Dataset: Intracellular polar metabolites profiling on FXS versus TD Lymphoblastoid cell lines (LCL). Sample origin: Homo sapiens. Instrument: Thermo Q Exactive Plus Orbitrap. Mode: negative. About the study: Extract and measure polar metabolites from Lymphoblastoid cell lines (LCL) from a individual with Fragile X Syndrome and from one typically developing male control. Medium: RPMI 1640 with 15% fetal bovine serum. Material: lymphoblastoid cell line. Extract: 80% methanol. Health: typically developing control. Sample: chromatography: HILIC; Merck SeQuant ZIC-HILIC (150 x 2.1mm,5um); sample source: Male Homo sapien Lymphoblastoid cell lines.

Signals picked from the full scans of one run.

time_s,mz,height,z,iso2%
774,91.029,4.3e5,-,-
780,106.040,3.8e6,-,-
780,91.029,4.8e5,-,-
786,173.104,2.9e6,1,-
786,93.033,1.0e6,-,-
789,109.040,1.3e6,-,-
789,136.051,5.2e5,-,-
789,91.029,4.4e5,-,-
790,129.091,1.3e6,-,-
797,93.033,1.0e6,-,-
799,89.023,2.4e6,-,-
799,96.968,1.3e6,-,-
799,116.927,6.0e5,-,-
799,84.008,5.0e5,-,-
803,116.927,6.1e5,-,-
805,106.040,3.9e6,-,-
805,109.040,1.4e6,-,-
805,132.056,1.1e6,1,-
805,136.051,5.4e5,-,-
805,131.035,5.3e5,-,-
805,91.029,5.0e5,-,-
805,121.040,4.4e5,-,-
806,98.023,4.7e5,-,-
819,109.040,1.3e6,-,-
819,136.051,5.3e5,-,-
819,91.029,4.8e5,-,-
824,116.927,5.8e5,-,-
830,91.029,4.4e5,-,-
831,136.051,4.5e5,-,-
837,96.968,1.1e6,-,-
838,84.008,4.5e5,-,-
840,116.927,7.0e5,-,-
844,93.033,1.0e6,-,-
844,136.051,4.4e5,-,-
850,96.968,1.1e6,-,-
850,93.033,9.4e5,-,-
851,116.927,9.2e5,-,-
860,109.040,1.6e6,-,-
860,91.029,6.3e5,-,-
860,92.024,5.9e5,-,-
860,98.023,5.2e5,-,-
865,109.040,1.0e6,-,-
865,132.056,8.1e5,-,-
866,84.008,4.3e5,-,-
873,93.033,9.7e5,-,-
879,96.968,9.2e5,-,-
891,109.040,1.3e6,-,-
891,132.056,7.4e5,-,-
891,98.023,4.6e5,-,-
897,93.033,9.9e5,-,-
901,132.056,1.0e6,-,-
903,91.029,5.7e5,-,-
904,106.040,4.4e6,-,-
908,91.029,4.7e5,-,-
910,121.040,5.6e5,-,-
914,106.040,5.2e6,-,-
914,122.035,1.0e6,-,-
914,136.051,7.0e5,-,-
914,91.029,6.7e5,-,-
922,96.968,8.5e5,-,-
923,106.040,2.7e6,-,-
923,129.091,1.4e6,-,-
927,93.033,9.9e5,-,-
930,129.091,1.4e6,-,-
930,136.051,7.8e5,1,-
930,91.029,6.0e5,-,-
930,121.040,5.6e5,-,-
938,121.040,5.0e5,-,-
942,121.040,5.2e5,-,-
946,129.091,1.3e6,-,-
949,93.033,9.8e5,-,-
949,91.029,5.5e5,-,-
949,121.040,4.9e5,-,-
954,129.091,1.4e6,-,-
965,83.024,1.1e6,-,-
965,91.029,5.1e5,-,-
973,96.968,7.6e5,-,-
974,136.051,6.9e5,-,-
974,91.029,5.9e5,-,-
